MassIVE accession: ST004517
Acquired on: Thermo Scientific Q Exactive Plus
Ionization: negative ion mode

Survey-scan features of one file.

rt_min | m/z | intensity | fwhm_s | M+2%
6.87 | 771.2013 | 6.2e5 | 3 | -
6.87 | 578.2659 | 1.9e5 | 4 | -
6.87 | 202.1089 | 1.4e5 | 3 | -
6.89 | 227.1294 | 1.2e6 | 5 | -
6.89 | 947.4150 | 1.5e5 | 3 | -
6.89 | 397.0238 | 1.3e5 | 4 | -
6.89 | 441.2348 | 1.1e5 | 7 | -
6.89 | 321.1461 | 6.3e5 | 6 | -
6.89 | 203.0830 | 3.2e5 | 5 | -
6.89 | 609.1473 | 2.0e5 | 5 | -
6.89 | 578.2857 | 1.1e5 | 3 | -
6.89 | 801.2121 | 1.0e5 | 3 | -
6.91 | 246.0889 | 6.3e5 | 3 | -
6.91 | 651.3449 | 1.4e5 | 7 | -
6.91 | 647.3054 | 1.3e5 | 6 | -
6.91 | 516.0770 | 1.2e5 | 9 | -
6.91 | 309.0845 | 1.1e5 | 3 | -
6.91 | 678.1944 | 1.1e5 | 4 | -
6.92 | 863.5143 | 6.0e5 | 4 | 16
6.92 | 269.1400 | 1.6e5 | 4 | -
6.92 | 447.0939 | 6.6e5 | 3 | -
6.92 | 358.1988 | 3.8e5 | 6 | -
6.92 | 377.0999 | 3.5e5 | 4 | -
6.92 | 173.0822 | 3.1e5 | 5 | -
6.92 | 392.1830 | 1.3e5 | 10 | -
6.94 | 1045.4341 | 7.3e5 | 4 | 19
6.94 | 491.2519 | 5.7e5 | 3 | -
6.94 | 167.0352 | 5.1e5 | 5 | -
6.94 | 676.2829 | 3.3e5 | 3 | -
6.94 | 491.1784 | 3.1e5 | 3 | -
6.94 | 303.0880 | 2.0e5 | 3 | -
6.95 | 529.2507 | 6.4e5 | 10 | -
6.95 | 112.9857 | 7.4e5 | 8 | -
6.95 | 730.3267 | 1.1e5 | 3 | -
6.96 | 456.2176 | 2.6e5 | 3 | -
6.96 | 776.3340 | 1.8e5 | 4 | -
6.96 | 342.2401 | 1.3e5 | 3 | -
6.97 | 918.4166 | 5.0e5 | 3 | -
6.97 | 531.0239 | 2.2e5 | 11 | -
6.97 | 97.4402 | 1.6e5 | 4 | -
6.97 | 97.4387 | 1.1e5 | 5 | -
6.98 | 516.1154 | 1.3e6 | 8 | 5
6.98 | 773.2172 | 1.0e6 | 4 | 12
6.98 | 195.0666 | 1.0e6 | 6 | -
6.98 | 95.9143 | 9.0e5 | 3 | -
6.98 | 743.1840 | 7.3e5 | 4 | 10
6.98 | 926.2542 | 5.8e5 | 5 | 17
6.98 | 96.0258 | 4.0e5 | 3 | -
6.98 | 95.9126 | 3.2e5 | 3 | -
6.98 | 833.4775 | 3.2e5 | 4 | -
6.98 | 545.0929 | 3.1e5 | 5 | -
6.98 | 721.1900 | 3.1e5 | 10 | -
6.98 | 252.0520 | 3.0e5 | 4 | -
6.98 | 467.0751 | 2.8e5 | 4 | 30
6.98 | 749.1590 | 2.7e5 | 3 | -
6.98 | 899.2338 | 2.5e5 | 4 | 29
6.98 | 684.1584 | 2.3e5 | 3 | -
6.98 | 549.0361 | 2.1e5 | 8 | -
6.98 | 885.2394 | 2.0e5 | 5 | -
6.98 | 283.0612 | 1.8e5 | 4 | -
6.98 | 748.2941 | 1.6e5 | 3 | -
6.98 | 431.3981 | 1.6e5 | 5 | -
6.98 | 597.1638 | 1.5e5 | 4 | -
6.98 | 529.0759 | 1.5e5 | 10 | -
6.98 | 96.1372 | 1.4e5 | 3 | -
6.98 | 490.0815 | 1.4e5 | 10 | -
6.98 | 96.0240 | 1.3e5 | 4 | -
6.98 | 669.1472 | 1.1e5 | 4 | -
6.98 | 576.0221 | 1.1e5 | 11 | -
7.00 | 317.0308 | 7.4e5 | 4 | -
7.00 | 316.1670 | 4.3e5 | 4 | -
7.00 | 589.2636 | 3.8e5 | 4 | -
7.00 | 311.0560 | 3.6e5 | 5 | -
7.00 | 107.7761 | 3.4e5 | 5 | -
7.00 | 591.3245 | 3.4e5 | 6 | -
7.00 | 815.1380 | 3.2e5 | 5 | -
7.00 | 544.2399 | 2.4e5 | 4 | -
7.00 | 500.0893 | 2.3e5 | 12 | -
7.00 | 430.8058 | 1.8e5 | 5 | -
7.00 | 963.5333 | 1.6e5 | 3 | -
7.00 | 439.1060 | 1.3e5 | 3 | -
7.00 | 136.0405 | 1.2e5 | 3 | -
7.00 | 521.0954 | 1.2e5 | 5 | -
7.00 | 647.2694 | 1.2e5 | 3 | -
7.01 | 605.3037 | 8.7e5 | 4 | 8
7.01 | 339.0727 | 3.3e5 | 21 | -
7.01 | 237.0409 | 3.2e5 | 5 | -
7.01 | 792.2679 | 1.2e5 | 3 | -
7.02 | 847.5197 | 2.0e5 | 3 | -
7.02 | 518.2277 | 1.8e5 | 3 | -
7.02 | 432.0460 | 1.4e5 | 5 | -
7.02 | 147.0454 | 1.3e5 | 5 | -
7.02 | 1080.2826 | 1.2e5 | 2 | -
7.03 | 499.0866 | 1.1e6 | 12 | -
7.03 | 367.0136 | 3.1e5 | 3 | -
7.03 | 91.0037 | 2.5e5 | 580 | -
7.03 | 116.9286 | 2.1e5 | 336 | -
7.03 | 297.0624 | 1.4e5 | 3 | -
7.03 | 441.1221 | 1.3e5 | 2 | -
7.03 | 403.1732 | 4.9e5 | 4 | -
7.03 | 101.0244 | 2.5e5 | 229 | -
7.03 | 431.1926 | 1.5e5 | 5 | -
7.04 | 447.0941 | 3.2e5 | 3 | -
7.04 | 345.1563 | 1.5e5 | 4 | -
7.07 | 619.2829 | 1.7e5 | 7 | 18
7.07 | 524.2376 | 1.3e5 | 2 | -
7.08 | 815.2287 | 3.7e5 | 3 | 13
7.09 | 463.0890 | 4.2e5 | 3 | 7
7.09 | 264.0883 | 1.3e5 | 4 | -
7.09 | 446.1132 | 1.1e5 | 3 | -
7.09 | 349.0572 | 2.7e5 | 4 | -
7.09 | 431.2339 | 1.1e5 | 3 | -
7.09 | 647.3781 | 1.0e5 | 5 | -
7.09 | 211.0617 | 1.0e5 | 4 | -
7.10 | 225.0773 | 7.5e5 | 3 | -
7.11 | 283.1558 | 1.5e5 | 3 | -
7.12 | 467.1681 | 5.7e5 | 3 | 4
7.12 | 567.1365 | 2.2e5 | 4 | 9
7.13 | 449.2040 | 2.3e5 | 5 | -
7.13 | 311.1408 | 2.2e5 | 3 | -
7.13 | 622.2940 | 1.8e5 | 3 | -
7.13 | 333.0082 | 1.4e5 | 18 | -
7.14 | 403.1617 | 1.2e6 | 3 | 4
7.14 | 206.0827 | 2.8e5 | 4 | -
7.16 | 592.2636 | 1.1e5 | 3 | -
7.17 | 112.9858 | 8.2e5 | 17 | -
7.17 | 673.0996 | 1.3e5 | 4 | -
7.17 | 404.9906 | 1.3e5 | 4 | -
7.18 | 334.1780 | 1.2e5 | 4 | -
7.19 | 532.2425 | 1.9e5 | 4 | -
7.20 | 573.2775 | 5.4e5 | 10 | -
7.21 | 305.1039 | 1.9e5 | 3 | -
7.21 | 537.1264 | 1.5e5 | 4 | -
7.21 | 401.1827 | 1.1e5 | 3 | -
7.22 | 635.3508 | 9.9e5 | 3 | 7
7.22 | 652.3410 | 2.8e5 | 4 | 9
7.22 | 431.2229 | 1.5e5 | 4 | -
7.23 | 405.2364 | 1.3e5 | 3 | -
7.23 | 496.3152 | 1.3e5 | 3 | -
7.23 | 576.2686 | 1.2e5 | 18 | -
7.24 | 649.3301 | 1.1e6 | 3 | 7
7.24 | 253.0725 | 7.3e5 | 3 | -
7.24 | 389.1252 | 4.3e5 | 3 | -
7.24 | 342.2406 | 3.3e5 | 3 | -
7.24 | 146.9663 | 2.2e5 | 15 | -
7.24 | 319.0943 | 1.4e5 | 3 | -
7.25 | 574.2810 | 1.4e5 | 10 | -
7.26 | 353.0345 | 7.5e5 | 3 | 4
7.26 | 828.4189 | 1.8e5 | 3 | 14
7.26 | 468.2476 | 1.4e5 | 3 | -
7.28 | 392.1836 | 5.9e5 | 3 | -
7.28 | 719.1631 | 3.8e5 | 3 | 9
7.28 | 271.1558 | 1.5e5 | 3 | -
7.29 | 505.1362 | 1.4e5 | 3 | -
7.29 | 193.0510 | 1.4e5 | 4 | -
7.30 | 349.0031 | 4.3e5 | 3 | 4
7.30 | 389.0088 | 2.3e5 | 4 | -
7.30 | 593.1532 | 1.8e5 | 3 | -
7.31 | 352.0793 | 1.3e6 | 4 | 2
7.31 | 203.0830 | 8.9e5 | 3 | -
7.31 | 601.1563 | 4.3e5 | 2 | 7
7.31 | 357.0711 | 4.3e5 | 4 | -
7.31 | 629.1634 | 2.9e5 | 3 | 9
7.31 | 374.0613 | 2.9e5 | 5 | -
7.31 | 246.0913 | 2.1e5 | 3 | -
7.31 | 387.0608 | 1.8e5 | 4 | -
7.31 | 374.1000 | 1.5e5 | 3 | -
7.31 | 311.0657 | 1.4e5 | 4 | -
7.32 | 663.3093 | 1.9e5 | 7 | 9
7.32 | 171.0666 | 1.6e5 | 4 | -
7.33 | 624.1943 | 3.4e5 | 3 | 8
7.33 | 367.2133 | 1.5e5 | 3 | -
7.33 | 334.1779 | 1.3e5 | 3 | -
7.34 | 666.3202 | 1.9e5 | 3 | 11
7.34 | 246.0758 | 1.4e5 | 9 | -
7.36 | 495.2611 | 1.2e5 | 3 | -
7.36 | 613.2877 | 6.5e5 | 3 | 6
7.36 | 785.2178 | 5.8e5 | 3 | 9
7.36 | 217.1087 | 4.1e5 | 3 | -
7.37 | 461.1099 | 2.3e5 | 3 | -
7.39 | 361.2240 | 1.0e5 | 12 | -
7.40 | 316.1673 | 4.0e5 | 3 | -
7.40 | 413.2777 | 3.5e5 | 3 | -
7.41 | 269.0460 | 1.7e5 | 4 | -
7.41 | 476.2734 | 1.2e5 | 3 | -
7.42 | 236.0934 | 1.4e5 | 4 | -
7.42 | 405.2150 | 1.3e5 | 3 | -
7.42 | 617.3036 | 5.1e5 | 9 | 8
7.42 | 696.3671 | 3.3e5 | 3 | 8
7.42 | 558.1627 | 1.3e5 | 3 | -
7.43 | 360.1575 | 1.2e5 | 3 | -
7.44 | 112.9858 | 8.8e5 | 11 | -
7.44 | 195.0304 | 1.2e5 | 4 | -
7.44 | 755.2052 | 1.1e5 | 3 | -
7.45 | 693.3562 | 9.2e5 | 6 | 8
7.45 | 366.0474 | 4.4e5 | 4 | -
7.47 | 495.2247 | 1.4e5 | 3 | -
7.48 | 463.0891 | 6.1e5 | 3 | 4
7.48 | 262.0705 | 1.6e5 | 6 | -
7.48 | 526.0850 | 1.4e5 | 3 | -
